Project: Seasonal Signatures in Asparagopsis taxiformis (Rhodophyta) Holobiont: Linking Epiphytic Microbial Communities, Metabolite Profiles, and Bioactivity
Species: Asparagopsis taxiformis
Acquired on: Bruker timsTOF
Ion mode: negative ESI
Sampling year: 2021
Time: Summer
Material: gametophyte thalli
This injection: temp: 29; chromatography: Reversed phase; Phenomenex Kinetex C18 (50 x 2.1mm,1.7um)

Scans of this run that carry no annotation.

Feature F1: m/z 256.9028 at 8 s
strong (>30%): 158.926

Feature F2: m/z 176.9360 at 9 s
strong (>30%): 158.924

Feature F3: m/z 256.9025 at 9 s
strong (>30%): 158.925

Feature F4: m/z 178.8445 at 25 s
strong (>30%): 178.845
medium (5-30%): 100.927

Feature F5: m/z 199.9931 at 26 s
strong (>30%): 103.004

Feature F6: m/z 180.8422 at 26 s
strong (>30%): 180.843

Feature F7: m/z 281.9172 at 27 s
strong (>30%): 182.865 199.995 201.992

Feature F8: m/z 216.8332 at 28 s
strong (>30%): 172.843
medium (5-30%): 174.841

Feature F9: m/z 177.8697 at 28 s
strong (>30%): 158.926 160.842

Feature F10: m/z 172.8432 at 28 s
strong (>30%): 172.843
medium (5-30%): 120.618 128.893

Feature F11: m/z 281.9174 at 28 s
strong (>30%): 174.841
medium (5-30%): 126.905 128.894 176.936 199.991 201.990

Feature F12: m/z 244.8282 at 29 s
strong (>30%): 126.905 172.843

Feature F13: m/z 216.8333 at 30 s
strong (>30%): 172.843
medium (5-30%): 174.841

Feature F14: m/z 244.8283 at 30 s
strong (>30%): 126.906 172.843
medium (5-30%): 163.840

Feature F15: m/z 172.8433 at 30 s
strong (>30%): 128.893 170.846 172.843
medium (5-30%): 126.896
weak (<5%): 130.891

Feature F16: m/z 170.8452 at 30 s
strong (>30%): 126.895 170.845
weak (<5%): 110.117 120.915 127.025

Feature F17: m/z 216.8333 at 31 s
strong (>30%): 172.843
medium (5-30%): 174.841

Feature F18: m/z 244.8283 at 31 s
strong (>30%): 126.904 172.844
medium (5-30%): 172.829

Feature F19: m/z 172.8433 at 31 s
strong (>30%): 170.845 172.843
medium (5-30%): 126.896 128.893
weak (<5%): 130.889 170.439

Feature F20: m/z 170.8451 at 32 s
strong (>30%): 126.895 170.846
weak (<5%): 157.837

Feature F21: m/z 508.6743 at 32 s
strong (>30%): 126.905 172.843
medium (5-30%): 182.825 182.832 262.838

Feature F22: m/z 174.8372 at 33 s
strong (>30%): 130.889

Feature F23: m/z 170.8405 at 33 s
strong (>30%): 126.895

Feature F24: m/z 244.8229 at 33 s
strong (>30%): 126.908 172.841

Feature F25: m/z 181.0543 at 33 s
strong (>30%): 100.926 162.840

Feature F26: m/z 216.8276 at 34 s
strong (>30%): 172.843
medium (5-30%): 174.841

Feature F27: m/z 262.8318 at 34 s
strong (>30%): 126.905 172.844 218.831
medium (5-30%): 220.831

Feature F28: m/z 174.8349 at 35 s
strong (>30%): 130.891

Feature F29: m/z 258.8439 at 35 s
strong (>30%): 170.843

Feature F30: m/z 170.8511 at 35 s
strong (>30%): 126.894
